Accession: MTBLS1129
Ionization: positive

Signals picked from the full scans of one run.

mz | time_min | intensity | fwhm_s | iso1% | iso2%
220.169 | 0.05 | 3.7e3 | 3 | - | -
208.944 | 0.07 | 4.1e3 | 16 | - | -
167.549 | 0.07 | 3.5e3 | 16 | - | -
241.983 | 0.08 | 3.2e3 | 2 | - | -
220.169 | 0.12 | 3.7e3 | 3 | - | -
271.916 | 0.12 | 3.2e3 | 2 | - | -
145.007 | 0.12 | 3.0e3 | 4 | - | -
255.010 | 0.13 | 3.2e3 | 5 | - | -
216.086 | 0.13 | 3.1e3 | 4 | - | -
271.920 | 0.18 | 3.2e3 | 3 | - | -
241.979 | 0.19 | 3.2e3 | 10 | - | -
101.951 | 0.19 | 2.7e3 | 8 | - | -
230.889 | 0.20 | 3.0e3 | 7 | - | -
255.010 | 0.21 | 3.1e3 | 2 | - | -
145.002 | 0.22 | 3.4e3 | 8 | - | -
231.907 | 0.22 | 4.4e3 | 4 | - | -
126.989 | 0.22 | 3.7e3 | 10 | - | -
307.912 | 0.23 | 2.9e3 | 3 | - | -
216.089 | 0.23 | 2.8e3 | 3 | - | -
232.927 | 0.24 | 5.0e3 | 4 | - | -
297.117 | 0.26 | 1.8e4 | 1 | - | -
139.987 | 0.26 | 1.6e4 | 2 | - | -
307.146 | 0.26 | 8.4e3 | 1 | - | -
301.115 | 0.26 | 7.2e3 | 1 | - | -
322.142 | 0.26 | 6.1e3 | 2 | - | -
303.114 | 0.26 | 6.0e3 | 1 | - | -
257.128 | 0.26 | 5.0e3 | 2 | - | -
98.961 | 0.26 | 4.8e3 | 2 | - | -
296.122 | 0.26 | 3.5e3 | 1 | - | -
239.966 | 0.26 | 3.2e3 | 3 | - | -
267.146 | 0.27 | 9.6e3 | 2 | - | -
293.130 | 0.27 | 7.7e3 | 3 | - | -
376.123 | 0.27 | 3.2e3 | 2 | 31 | -
323.195 | 0.28 | 1.1e4 | 3 | - | -
162.101 | 0.28 | 7.1e3 | 2 | 19 | -
615.325 | 0.28 | 6.0e3 | 3 | 26 | -
147.072 | 0.28 | 5.9e3 | 2 | - | -
205.779 | 0.28 | 4.8e3 | 3 | 34 | -
143.081 | 0.28 | 4.1e3 | 3 | - | -
228.121 | 0.28 | 4.0e3 | 3 | - | -
358.639 | 0.28 | 2.8e3 | 3 | - | -
357.081 | 0.28 | 2.7e3 | 3 | - | -
327.141 | 0.29 | 3.4e3 | 3 | 35 | -
187.057 | 0.30 | 2.0e4 | 2 | 17 | 14
273.955 | 0.30 | 1.4e4 | 11 | - | -
163.108 | 0.30 | 1.4e4 | 2 | - | -
274.968 | 0.30 | 6.9e3 | 3 | - | -
126.998 | 0.30 | 6.8e3 | 1 | - | -
145.008 | 0.30 | 5.7e3 | 2 | - | -
168.026 | 0.30 | 5.7e3 | 2 | - | -
341.103 | 0.30 | 5.5e3 | 2 | - | -
186.037 | 0.30 | 3.9e3 | 1 | - | -
169.047 | 0.31 | 1.6e4 | 1 | - | -
301.038 | 0.31 | 1.5e4 | 1 | 29 | -
146.030 | 0.31 | 1.3e4 | 2 | - | -
262.010 | 0.31 | 1.2e4 | 1 | - | -
168.566 | 0.31 | 6.9e3 | 2 | - | -
300.078 | 0.31 | 6.7e3 | 1 | - | -
256.954 | 0.31 | 5.3e3 | 2 | - | -
245.234 | 0.31 | 5.0e3 | 3 | - | -
311.146 | 0.31 | 4.8e3 | 1 | - | -
73.532 | 0.31 | 4.7e3 | 2 | - | -
159.561 | 0.31 | 4.7e3 | 2 | - | -
239.035 | 0.31 | 4.3e3 | 1 | - | -
83.014 | 0.31 | 3.0e3 | 2 | - | -
177.573 | 0.31 | 2.9e3 | 2 | - | -
149.952 | 0.31 | 2.6e3 | 2 | - | -
95.059 | 0.31 | 1.8e4 | 2 | 6 | -
109.076 | 0.31 | 7.3e3 | 2 | - | -
245.237 | 0.31 | 6.7e3 | 3 | - | -
126.102 | 0.31 | 6.4e3 | 2 | - | -
372.264 | 0.31 | 4.2e3 | 2 | - | -
84.080 | 0.32 | 2.0e4 | 1 | - | -
169.096 | 0.32 | 1.4e4 | 1 | - | -
427.154 | 0.32 | 1.4e4 | 1 | - | -
321.036 | 0.32 | 1.2e4 | 1 | - | -
373.048 | 0.32 | 1.2e4 | 1 | - | -
525.000 | 0.32 | 1.2e4 | 1 | - | -
540.976 | 0.32 | 1.1e4 | 1 | - | -
472.985 | 0.32 | 7.4e3 | 1 | - | -
356.911 | 0.32 | 4.6e3 | 1 | - | -
349.102 | 0.32 | 3.5e3 | 1 | - | -
494.982 | 0.33 | 2.0e4 | 2 | - | -
479.007 | 0.33 | 1.7e4 | 1 | - | -
443.131 | 0.33 | 1.6e4 | 1 | - | -
440.871 | 0.33 | 1.4e4 | 1 | 11 | -
424.898 | 0.33 | 1.1e4 | 1 | - | -
336.845 | 0.33 | 9.9e3 | 1 | - | -
614.984 | 0.33 | 9.1e3 | 1 | - | -
209.049 | 0.33 | 7.7e3 | 1 | - | -
508.863 | 0.33 | 6.9e3 | 1 | - | -
556.952 | 0.33 | 6.3e3 | 1 | - | -
524.838 | 0.33 | 6.2e3 | 1 | - | -
236.907 | 0.33 | 5.9e3 | 1 | - | -
576.851 | 0.33 | 5.8e3 | 1 | - | -
682.970 | 0.33 | 5.5e3 | 1 | - | -
178.059 | 0.33 | 5.3e3 | 2 | - | -
564.966 | 0.33 | 4.8e3 | 1 | - | -
322.870 | 0.33 | 4.6e3 | 1 | - | -
472.824 | 0.33 | 3.8e3 | 1 | - | -
540.813 | 0.33 | 3.5e3 | 1 | - | -
582.869 | 0.33 | 2.0e4 | 1 | - | -
326.889 | 0.33 | 2.0e4 | 1 | - | -
562.804 | 0.33 | 1.9e4 | 1 | - | -
653.283 | 0.33 | 1.8e4 | 2 | - | -
480.840 | 0.33 | 1.7e4 | 1 | - | -
766.768 | 0.33 | 1.7e4 | 1 | - | -
200.042 | 0.33 | 1.7e4 | 2 | - | -
342.864 | 0.33 | 1.6e4 | 1 | - | -
430.917 | 0.33 | 1.6e4 | 1 | - | -
106.950 | 0.33 | 1.5e4 | 1 | - | -
834.755 | 0.33 | 1.4e4 | 1 | - | -
371.035 | 0.33 | 1.4e4 | 1 | - | -
374.975 | 0.33 | 1.4e4 | 1 | - | -
362.929 | 0.33 | 1.3e4 | 1 | - | -
124.922 | 0.33 | 1.1e4 | 1 | - | -
510.954 | 0.33 | 1.0e4 | 1 | - | -
396.876 | 0.33 | 1.0e4 | 1 | - | -
310.915 | 0.33 | 8.8e3 | 1 | - | -
189.159 | 0.33 | 7.7e3 | 2 | - | -
646.930 | 0.33 | 7.2e3 | 1 | - | -
361.001 | 0.33 | 7.0e3 | 2 | - | -
291.014 | 0.33 | 6.8e3 | 1 | - | -
351.992 | 0.33 | 6.7e3 | 1 | - | -
188.175 | 0.33 | 6.6e3 | 1 | - | -
498.905 | 0.33 | 5.8e3 | 1 | - | -
786.836 | 0.33 | 5.2e3 | 1 | - | -
575.001 | 0.33 | 5.2e3 | 1 | - | -
355.062 | 0.33 | 5.0e3 | 1 | - | -
90.976 | 0.33 | 5.0e3 | 1 | - | -
571.933 | 0.33 | 4.0e3 | 1 | - | -
580.942 | 0.33 | 3.8e3 | 1 | - | -
608.804 | 0.33 | 3.1e3 | 1 | - | -
634.884 | 0.33 | 3.0e3 | 1 | - | -
380.902 | 0.33 | 3.0e3 | 1 | - | -
171.149 | 0.33 | 2.7e3 | 3 | - | -
387.009 | 0.34 | 1.5e4 | 1 | - | -
590.973 | 0.34 | 6.7e3 | 1 | - | -
402.982 | 0.34 | 4.6e3 | 1 | - | -
523.844 | 0.34 | 2.8e3 | 2 | - | -
239.921 | 0.34 | 2.0e4 | 1 | - | -
213.076 | 0.34 | 1.2e4 | 2 | - | -
193.000 | 0.34 | 1.2e4 | 1 | - | -
197.101 | 0.34 | 9.1e3 | 2 | - | -
179.092 | 0.34 | 6.2e3 | 2 | - | -
177.025 | 0.34 | 5.3e3 | 2 | - | -
212.853 | 0.34 | 5.0e3 | 2 | - | -
196.879 | 0.35 | 1.4e4 | 2 | - | -
180.904 | 0.35 | 1.3e4 | 2 | - | -
164.930 | 0.35 | 8.7e3 | 2 | - | -
203.933 | 0.35 | 6.0e3 | 1 | - | -
376.977 | 0.35 | 4.7e3 | 3 | - | -
245.955 | 0.35 | 3.7e3 | 2 | - | -
185.960 | 0.35 | 1.6e4 | 2 | - | -
169.059 | 0.35 | 8.5e3 | 1 | - | -
280.095 | 0.35 | 8.0e3 | 2 | - | -
353.057 | 0.35 | 7.2e3 | 1 | - | -
151.048 | 0.35 | 7.1e3 | 2 | - | -
189.136 | 0.35 | 5.9e3 | 1 | - | -
399.148 | 0.35 | 4.8e3 | 1 | - | -
229.982 | 0.35 | 4.6e3 | 2 | - | -
157.108 | 0.35 | 4.5e3 | 2 | - | -
349.939 | 0.35 | 4.1e3 | 2 | - | -
392.956 | 0.35 | 3.6e3 | 1 | - | -
162.956 | 0.35 | 3.1e3 | 2 | - | -
155.042 | 0.35 | 2.8e3 | 1 | - | -
332.960 | 0.36 | 2.0e4 | 1 | 16 | 16
291.133 | 0.36 | 1.8e4 | 2 | - | -
305.920 | 0.36 | 1.2e4 | 2 | - | -
479.962 | 0.36 | 1.0e4 | 1 | - | -
241.032 | 0.36 | 1.0e4 | 2 | - | -
452.922 | 0.36 | 8.9e3 | 1 | - | -
289.947 | 0.36 | 7.6e3 | 2 | - | -
615.326 | 0.36 | 6.1e3 | 6 | - | -
290.149 | 0.36 | 5.2e3 | 2 | - | -
436.945 | 0.36 | 5.0e3 | 1 | - | -
441.853 | 0.36 | 4.3e3 | 2 | - | -
320.976 | 0.36 | 4.1e3 | 2 | - | -
207.997 | 0.36 | 4.1e3 | 2 | - | -
430.014 | 0.36 | 3.8e3 | 1 | - | -
409.905 | 0.36 | 3.7e3 | 1 | - | -
451.991 | 0.36 | 3.6e3 | 2 | - | -
572.881 | 0.36 | 3.4e3 | 1 | - | -
204.997 | 0.36 | 3.2e3 | 1 | - | -
467.968 | 0.36 | 3.2e3 | 1 | - | -
331.199 | 0.36 | 2.9e3 | 1 | - | -
124.999 | 0.36 | 2.8e3 | 1 | - | -
326.015 | 0.36 | 2.7e3 | 2 | - | -
126.022 | 0.36 | 1.7e4 | 2 | - | -
84.044 | 0.36 | 1.6e4 | 2 | - | -
159.077 | 0.36 | 1.3e4 | 2 | - | -
283.020 | 0.36 | 1.2e4 | 3 | - | -
221.187 | 0.36 | 1.0e4 | 2 | - | -
192.025 | 0.36 | 1.0e4 | 2 | - | -
489.121 | 0.36 | 9.0e3 | 2 | - | -
425.879 | 0.36 | 6.9e3 | 2 | - | -
511.102 | 0.36 | 6.4e3 | 2 | 34 | -
102.055 | 0.36 | 6.2e3 | 1 | - | -
304.162 | 0.36 | 5.3e3 | 2 | - | -
276.157 | 0.36 | 4.5e3 | 3 | - | -
